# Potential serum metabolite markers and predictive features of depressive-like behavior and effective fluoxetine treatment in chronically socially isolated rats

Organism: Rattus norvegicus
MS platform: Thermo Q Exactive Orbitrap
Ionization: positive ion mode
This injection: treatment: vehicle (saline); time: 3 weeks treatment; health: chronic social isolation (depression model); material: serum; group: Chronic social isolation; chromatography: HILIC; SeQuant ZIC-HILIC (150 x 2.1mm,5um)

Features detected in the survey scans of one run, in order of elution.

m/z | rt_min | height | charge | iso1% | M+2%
104.070 | 13.04 | 3.8e5 | - | - | -
320.082 | 13.04 | 2.6e5 | - | - | -
238.045 | 13.04 | 2.3e5 | - | - | -
381.186 | 13.04 | 2.0e5 | - | - | -
138.102 | 13.04 | 1.7e5 | - | - | -
342.064 | 13.04 | 1.2e5 | - | - | -
268.102 | 13.04 | 1.1e5 | - | - | -
260.026 | 13.04 | 1.1e5 | - | - | -
250.091 | 13.04 | 1.0e5 | - | - | -
425.211 | 13.04 | 8.3e4 | - | - | -
259.092 | 13.04 | 8.3e4 | - | - | -
168.065 | 13.04 | 6.5e4 | - | - | -
140.010 | 13.04 | 4.0e4 | - | - | -
122.060 | 13.04 | 3.8e4 | - | - | -
127.050 | 13.04 | 3.2e4 | - | - | -
154.050 | 13.04 | 2.8e4 | - | - | -
150.055 | 13.04 | 2.5e4 | - | - | -
92.037 | 13.04 | 2.2e4 | - | - | -
235.092 | 13.09 | 9.9e5 | - | - | -
220.081 | 13.15 | 8.4e4 | - | - | -
215.102 | 13.15 | 3.9e4 | - | - | -
295.095 | 13.20 | 2.4e5 | - | - | -
133.061 | 13.20 | 9.0e4 | - | - | -
806.564 | 13.20 | 2.2e4 | - | - | -
243.094 | 13.26 | 6.0e4 | - | - | -
124.075 | 13.26 | 5.2e4 | - | - | -
103.086 | 13.26 | 4.1e4 | - | - | -
241.029 | 13.26 | 2.7e4 | - | - | -
84.061 | 13.26 | 2.4e4 | - | - | -
204.086 | 13.26 | 2.3e4 | - | - | -
169.097 | 13.31 | 4.2e5 | 1 | 9 | -
338.155 | 13.31 | 1.3e5 | - | - | -
69.045 | 13.31 | 1.1e5 | - | - | -
134.060 | 13.31 | 6.3e4 | - | - | -
354.931 | 13.31 | 5.6e4 | - | - | -
216.122 | 13.31 | 4.1e4 | - | - | -
134.081 | 13.31 | 3.2e4 | - | - | -
247.097 | 13.31 | 2.7e4 | - | - | -
196.004 | 13.31 | 2.3e4 | - | - | -
277.046 | 13.37 | 1.2e6 | - | - | -
224.112 | 13.37 | 9.8e5 | 1 | 8 | -
206.102 | 13.37 | 5.6e5 | - | - | -
299.028 | 13.37 | 3.7e5 | - | - | -
152.070 | 13.37 | 3.4e5 | 1 | 10 | -
238.037 | 13.37 | 3.0e5 | - | - | -
126.022 | 13.37 | 2.9e5 | - | - | -
321.009 | 13.37 | 1.2e5 | - | - | -
157.060 | 13.37 | 8.8e4 | - | - | -
188.091 | 13.37 | 6.1e4 | - | - | -
147.112 | 13.37 | 4.9e4 | - | - | -
267.171 | 13.37 | 4.7e4 | - | - | -
360.137 | 13.37 | 3.6e4 | - | - | -
113.963 | 13.37 | 2.5e4 | - | - | -
123.085 | 13.42 | 1.5e6 | - | - | -
74.096 | 13.42 | 1.4e6 | - | - | -
162.112 | 13.42 | 1.1e6 | - | - | -
144.982 | 13.42 | 1.1e6 | - | - | -
90.091 | 13.42 | 6.6e5 | - | - | -
125.015 | 13.42 | 5.4e5 | - | - | -
141.113 | 13.42 | 4.5e5 | - | - | -
288.191 | 13.42 | 2.6e5 | 1 | 19 | -
83.052 | 13.42 | 9.9e4 | - | - | -
302.134 | 13.42 | 8.7e4 | - | - | -
243.144 | 13.42 | 8.1e4 | - | - | -
151.086 | 13.42 | 4.9e4 | - | - | -
88.050 | 13.42 | 4.5e4 | - | - | -
103.955 | 13.42 | 3.5e4 | - | - | -
139.050 | 13.42 | 3.1e4 | - | - | -
368.424 | 13.42 | 2.4e4 | - | - | -
140.081 | 13.42 | 2.3e4 | - | - | -
165.102 | 13.42 | 2.2e4 | - | - | -
105.070 | 13.42 | 2.2e4 | - | - | -
222.148 | 13.42 | 2.2e4 | - | - | -
582.292 | 13.48 | 7.3e5 | 2 | 53 | -
246.094 | 13.48 | 3.7e5 | - | - | -
238.154 | 13.48 | 3.5e5 | - | - | -
668.334 | 13.48 | 2.8e5 | 2 | 53 | -
698.339 | 13.48 | 1.9e5 | 2 | 86 | -
262.103 | 13.48 | 1.1e5 | - | - | -
226.951 | 13.48 | 8.7e4 | - | - | -
238.089 | 13.48 | 6.5e4 | - | - | -
366.335 | 13.48 | 2.7e4 | - | - | -
123.080 | 13.48 | 2.6e4 | - | - | -
227.138 | 13.53 | 1.2e5 | - | - | -
393.296 | 13.53 | 5.3e4 | - | - | -
80.948 | 13.53 | 4.7e4 | - | - | -
219.097 | 13.53 | 3.9e4 | - | - | -
542.320 | 13.53 | 2.6e4 | - | - | -
135.003 | 13.59 | 1.3e5 | - | - | -
643.806 | 13.59 | 7.7e4 | 2 | 67 | -
250.177 | 13.59 | 5.0e4 | - | - | -
107.967 | 13.59 | 3.3e4 | - | - | -
228.232 | 13.59 | 2.8e4 | - | - | -
189.073 | 13.64 | 3.5e4 | - | - | -
146.980 | 13.70 | 4.8e5 | - | - | -
777.373 | 13.70 | 4.4e5 | 2 | 83 | -
141.958 | 13.70 | 9.1e4 | - | - | -
246.108 | 13.70 | 4.4e4 | - | - | -
274.175 | 13.70 | 4.3e4 | - | - | -
474.255 | 13.70 | 4.2e4 | - | - | -
60.056 | 13.75 | 5.7e5 | - | - | -
130.086 | 13.75 | 4.3e5 | 1 | 8 | -
260.052 | 13.75 | 2.0e5 | - | - | -
114.091 | 13.75 | 1.8e5 | - | - | -
151.035 | 13.75 | 1.7e5 | - | - | -
124.089 | 13.75 | 1.4e5 | - | - | -
163.071 | 13.75 | 6.2e4 | - | - | -
227.175 | 13.75 | 5.4e4 | - | - | -
137.071 | 13.75 | 2.8e4 | - | - | -
784.578 | 13.75 | 2.3e4 | - | - | -
115.054 | 13.75 | 2.2e4 | - | - | -
182.092 | 13.81 | 6.7e5 | - | - | -
109.076 | 13.81 | 5.3e4 | - | - | -
209.138 | 13.81 | 3.7e4 | - | - | -
210.057 | 13.81 | 2.9e4 | - | - | -
224.011 | 13.86 | 3.3e5 | - | - | -
238.027 | 13.86 | 5.4e4 | - | - | -
245.185 | 13.92 | 1.1e6 | - | - | -
84.057 | 13.92 | 7.7e5 | - | - | -
258.132 | 13.92 | 2.4e5 | - | - | -
83.055 | 13.92 | 1.1e5 | - | - | -
187.144 | 13.92 | 9.2e4 | - | - | -
238.086 | 13.92 | 8.4e4 | - | - | -
165.010 | 13.92 | 4.9e4 | - | - | -
71.071 | 13.92 | 4.2e4 | - | - | -
83.048 | 13.92 | 4.0e4 | - | - | -
200.128 | 13.92 | 3.7e4 | - | - | -
77.091 | 13.92 | 3.7e4 | - | - | -
96.057 | 13.92 | 3.4e4 | - | - | -
647.191 | 13.92 | 3.1e4 | - | - | -
71.013 | 13.92 | 2.7e4 | - | - | -
179.014 | 13.92 | 2.5e4 | - | - | -
296.065 | 13.97 | 1.4e6 | 1 | 12 | 8
794.295 | 13.97 | 1.3e6 | 1 | 29 | -
221.018 | 13.97 | 9.2e5 | 1 | 6 | -
124.999 | 13.97 | 8.3e5 | - | - | -
259.107 | 13.97 | 7.6e5 | - | - | -
64.526 | 13.97 | 7.1e5 | - | - | -
221.110 | 13.97 | 7.0e5 | - | - | -
84.081 | 13.97 | 6.6e5 | - | - | -
665.744 | 13.97 | 5.2e5 | - | - | -
605.181 | 13.97 | 5.0e5 | 1 | 16 | -
166.026 | 13.97 | 3.5e5 | - | - | -
102.066 | 13.97 | 3.3e5 | - | - | -
553.167 | 13.97 | 3.2e5 | - | - | -
140.010 | 13.97 | 3.1e5 | - | - | -
537.695 | 13.97 | 2.9e5 | - | - | -
408.642 | 13.97 | 2.9e5 | - | - | -
60.045 | 13.97 | 2.6e5 | - | - | -
98.984 | 13.97 | 2.2e5 | - | - | -
571.186 | 13.97 | 2.1e5 | 2 | 48 | -
358.034 | 13.97 | 1.9e5 | - | - | -
98.983 | 13.97 | 1.7e5 | - | - | -
71.072 | 13.97 | 1.4e5 | - | - | -
358.112 | 13.97 | 1.2e5 | - | - | -
443.587 | 13.97 | 1.2e5 | - | - | -
442.636 | 13.97 | 1.1e5 | - | - | -
284.106 | 13.97 | 1.1e5 | - | - | -
131.081 | 13.97 | 9.2e4 | - | - | -
810.598 | 13.97 | 8.9e4 | 1 | 41 | -
70.022 | 13.97 | 8.1e4 | - | - | -
83.080 | 13.97 | 8.1e4 | - | - | -
64.777 | 13.97 | 7.7e4 | - | - | -
166.062 | 13.97 | 6.6e4 | - | - | -
281.088 | 13.97 | 6.5e4 | - | - | -
305.124 | 13.97 | 6.2e4 | - | - | -
239.148 | 13.97 | 6.2e4 | - | - | -
83.041 | 13.97 | 5.1e4 | - | - | -
223.106 | 13.97 | 4.9e4 | - | - | -
83.073 | 13.97 | 4.4e4 | - | - | -
61.041 | 13.97 | 4.4e4 | - | - | -
87.100 | 13.97 | 3.3e4 | - | - | -
170.117 | 13.97 | 3.1e4 | - | - | -
177.046 | 13.97 | 3.0e4 | - | - | -
92.037 | 13.97 | 2.7e4 | - | - | -
348.078 | 14.03 | 3.8e5 | - | - | -
70.065 | 14.03 | 2.0e5 | - | - | -
213.159 | 14.03 | 1.6e5 | - | - | -
317.158 | 14.03 | 1.1e5 | - | - | -
160.075 | 14.03 | 5.7e4 | - | - | -
101.071 | 14.03 | 5.3e4 | - | - | -
75.055 | 14.03 | 2.6e4 | - | - | -
117.102 | 14.03 | 2.5e4 | - | - | -
84.057 | 14.08 | 7.2e5 | - | - | -
83.052 | 14.08 | 9.7e4 | - | - | -
326.084 | 14.08 | 4.4e4 | - | - | -
416.066 | 14.08 | 4.4e4 | - | - | -
83.045 | 14.08 | 2.3e4 | - | - | -
132.102 | 14.14 | 1.7e6 | - | - | -
114.066 | 14.14 | 8.4e5 | - | - | -
231.170 | 14.14 | 3.2e5 | - | - | -
222.113 | 14.14 | 1.1e5 | - | - | -
83.069 | 14.14 | 9.2e4 | - | - | -
173.128 | 14.14 | 3.1e4 | - | - | -
167.089 | 14.14 | 3.0e4 | - | - | -
760.579 | 14.14 | 2.8e4 | - | - | -
787.600 | 14.14 | 2.2e4 | - | - | -
226.155 | 14.19 | 2.2e4 | - | - | -
239.069 | 14.25 | 3.2e5 | 1 | 6 | -
103.955 | 14.25 | 2.6e4 | - | - | -
